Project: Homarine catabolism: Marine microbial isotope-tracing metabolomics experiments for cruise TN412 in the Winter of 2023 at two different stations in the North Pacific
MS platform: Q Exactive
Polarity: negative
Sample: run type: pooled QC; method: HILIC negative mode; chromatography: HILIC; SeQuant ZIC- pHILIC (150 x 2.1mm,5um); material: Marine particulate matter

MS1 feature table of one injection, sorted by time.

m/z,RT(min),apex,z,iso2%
172.062,7.84,1.6e5,-,-
189.078,7.84,1.5e5,-,-
121.040,7.84,1.5e5,-,-
167.057,7.84,1.4e5,-,-
93.008,7.84,1.4e5,-,-
69.008,7.84,1.4e5,-,-
96.056,7.84,1.4e5,-,-
173.083,7.84,1.4e5,-,-
98.024,7.84,1.4e5,-,-
116.024,7.84,1.3e5,-,-
202.073,7.84,1.3e5,-,-
134.071,7.84,1.3e5,-,-
111.019,7.84,1.3e5,-,-
198.078,7.84,1.2e5,-,-
125.035,7.84,1.1e5,-,-
200.094,7.84,1.1e5,-,-
137.035,7.84,1.1e5,-,-
89.013,7.84,1.1e5,-,-
135.055,7.84,1.0e5,-,-
160.062,7.84,1.0e5,-,-
117.020,7.84,9.5e4,-,-
138.030,7.84,9.5e4,-,-
174.078,7.84,9.3e4,-,-
160.051,7.84,8.8e4,-,-
164.046,7.84,8.7e4,-,-
135.030,7.84,8.7e4,-,-
179.057,7.84,8.6e4,-,-
228.089,7.84,8.4e4,-,-
191.093,7.84,8.1e4,-,-
94.029,7.84,8.0e4,-,-
190.073,7.84,7.8e4,-,-
151.062,7.84,7.6e4,-,-
201.078,7.84,7.5e4,-,-
158.046,7.84,7.2e4,-,-
146.035,7.84,6.9e4,-,-
96.959,7.84,6.8e4,-,-
94.003,7.84,6.6e4,-,-
185.083,7.84,6.5e4,-,-
104.024,7.84,6.4e4,-,-
158.072,7.84,6.3e4,-,-
210.079,7.84,6.2e4,-,-
98.035,7.84,6.1e4,-,-
126.030,7.84,5.8e4,-,-
156.056,7.84,5.8e4,-,-
140.046,7.84,5.7e4,-,-
174.067,7.84,5.7e4,-,-
127.050,7.84,5.4e4,-,-
142.040,7.84,5.3e4,-,-
193.073,7.84,5.3e4,-,-
87.008,7.84,5.2e4,-,-
123.066,7.84,5.1e4,-,-
156.942,7.84,4.8e4,-,-
72.992,7.84,4.6e4,-,-
112.998,7.84,4.2e4,-,-
242.104,7.84,3.8e4,-,-
78.918,7.84,3.8e4,-,-
61.017,7.90,4.0e5,-,-
212.235,7.90,4.2e4,-,-
61.002,7.93,8.8e4,-,-
78.966,7.96,3.7e4,-,-
293.176,7.98,4.1e4,-,-
159.029,7.99,5.4e4,-,-
159.077,8.01,6.3e4,-,-
148.043,8.01,5.7e4,-,-
212.132,8.03,4.8e4,-,-
148.112,8.03,4.5e4,-,-
178.071,8.06,2.7e5,-,-
116.071,8.07,3.2e5,-,-
134.048,8.07,7.2e4,-,-
150.016,8.07,7.1e4,-,-
79.956,8.09,2.6e5,-,-
146.972,8.09,1.2e5,-,-
161.045,8.09,1.2e5,-,-
125.990,8.09,8.7e4,-,-
129.031,8.09,7.3e4,-,-
186.965,8.09,7.0e4,-,-
106.980,8.11,2.0e5,-,-
272.972,8.11,6.8e4,-,-
200.094,8.11,4.2e4,-,-
202.073,8.11,3.8e4,-,-
61.001,8.12,2.2e5,-,-
122.975,8.12,7.7e4,-,-
225.089,8.12,4.1e4,-,-
144.957,8.14,9.6e4,-,-
103.039,8.14,5.2e4,-,-
174.078,8.17,4.3e4,-,-
61.027,8.18,6.8e4,-,-
87.044,8.20,2.6e5,-,-
76.987,8.20,9.4e4,-,-
96.008,8.20,4.3e4,-,-
148.062,8.20,3.8e4,-,-
216.089,8.20,3.7e4,-,-
184.007,8.21,3.9e4,-,-
184.062,8.21,3.8e4,-,-
114.935,8.21,3.7e4,-,-
358.902,8.23,4.0e4,-,-
162.041,8.24,1.1e5,-,-
252.938,8.24,7.2e4,-,-
173.046,8.24,4.4e4,-,-
109.005,8.26,7.6e4,-,-
